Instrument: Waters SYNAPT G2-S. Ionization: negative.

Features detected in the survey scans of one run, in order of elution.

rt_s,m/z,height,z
92,345.083,4.8e2,-
92,345.129,4.6e2,-
92,171.077,3.5e2,-
92,307.048,3.1e2,-
92,377.107,3.1e2,-
92,504.103,2.9e2,-
93,203.997,4.3e3,-
93,251.113,2.1e3,-
93,145.098,2.0e3,-
93,171.066,1.9e3,-
93,454.192,1.7e3,-
93,269.077,1.3e3,-
93,287.090,1.2e3,-
93,397.009,1.2e3,-
93,266.034,1.1e3,-
93,226.036,9.1e2,-
93,245.114,7.2e2,-
93,440.085,6.2e2,-
93,203.055,4.8e2,-
93,276.055,4.4e2,-
94,238.021,4.4e3,1
94,280.973,2.6e3,-
94,187.007,2.5e3,-
94,296.947,2.5e3,-
94,389.108,1.8e3,1
94,261.005,1.4e3,-
94,300.120,8.9e2,-
94,191.055,8.8e2,-
94,145.051,8.6e2,-
94,470.093,7.8e2,-
94,200.986,5.1e2,-
94,224.962,5.1e2,-
94,481.058,4.4e2,-
94,467.090,4.4e2,-
94,208.988,3.6e2,-
95,220.976,3.4e3,-
95,215.001,2.1e3,-
95,301.055,1.6e3,-
95,540.242,1.5e3,-
95,354.083,1.3e3,-
95,192.981,1.2e3,-
95,188.986,8.9e2,-
95,100.076,7.9e2,-
95,341.147,7.6e2,-
95,440.081,7.6e2,-
95,382.076,4.8e2,-
95,125.060,3.4e2,-
96,172.061,1.5e3,-
96,243.050,8.8e2,-
96,128.071,7.0e2,-
96,381.048,6.4e2,-
96,169.050,2.7e2,-
97,244.082,2.6e3,-
97,160.061,2.3e3,-
97,160.040,1.9e3,-
97,275.022,1.9e3,-
97,184.061,1.8e3,-
97,158.082,1.6e3,-
97,178.051,1.1e3,-
97,285.075,9.0e2,-
97,141.019,8.9e2,-
97,410.071,7.8e2,-
97,621.134,5.1e2,-
97,447.114,4.0e2,-
98,211.072,4.0e3,-
98,267.073,3.1e3,-
98,234.991,2.9e3,-
98,452.084,2.0e3,-
98,204.087,2.0e3,-
98,357.119,1.4e3,-
98,179.055,1.2e3,-
98,239.067,9.4e2,-
98,408.024,7.4e2,-
98,757.251,5.5e2,-
98,260.077,5.2e2,-
99,291.018,3.9e3,-
99,250.075,3.8e3,-
99,143.034,2.4e3,-
99,245.061,2.3e3,-
99,121.030,1.7e3,-
99,435.077,1.6e3,-
99,339.068,1.5e3,-
99,279.017,1.3e3,-
99,505.120,1.2e3,-
99,321.076,1.2e3,-
99,200.056,1.1e3,-
99,271.045,9.0e2,-
99,427.141,7.0e2,-
99,274.092,4.8e2,-
99,379.033,3.6e2,-
101,273.061,3.6e3,-
101,281.124,3.6e3,-
101,213.040,3.1e3,-
101,373.114,2.2e3,-
101,232.082,1.7e3,-
101,353.108,1.3e3,-
101,145.014,9.2e2,-
101,285.108,5.5e2,-
101,391.128,4.9e2,-
101,201.040,4.7e2,-
